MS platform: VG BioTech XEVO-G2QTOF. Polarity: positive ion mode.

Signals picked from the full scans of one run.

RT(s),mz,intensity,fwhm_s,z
387,409.136,3.4e2,4,-
387,405.278,2.4e2,11,-
387,301.219,2.0e2,7,-
387,255.209,2.0e2,4,-
387,173.134,2.0e2,3,-
387,588.327,1.5e2,4,-
387,1055.513,1.5e2,7,-
387,295.231,1.5e2,3,-
387,309.187,1.3e2,5,-
388,610.283,2.1e2,5,-
388,571.196,1.7e2,3,-
388,271.232,1.7e2,2,-
388,187.067,1.5e2,7,-
388,109.029,1.5e2,7,-
388,593.296,1.4e2,5,-
388,188.956,1.4e2,4,-
388,441.299,8.3e2,6,-
388,183.100,2.9e2,4,-
388,709.384,2.2e2,7,-
388,175.147,1.6e2,15,-
388,469.237,1.4e2,1,-
388,163.039,1.4e2,3,-
388,441.306,4.2e2,7,-
388,285.221,2.2e2,6,-
388,187.057,2.1e2,6,-
388,551.289,1.4e2,6,-
388,289.250,1.3e2,8,-
389,705.350,6.8e2,4,1
389,581.240,3.2e2,3,-
389,893.452,2.4e2,7,-
389,706.343,2.1e2,5,-
389,607.250,1.7e2,5,-
389,765.370,5.7e2,4,-
389,782.394,3.8e2,3,-
389,421.275,2.4e2,3,-
389,449.229,2.3e2,8,-
389,139.988,1.3e2,9,-
389,393.306,1.3e2,5,-
389,803.334,4.4e2,5,-
389,153.127,3.0e2,3,-
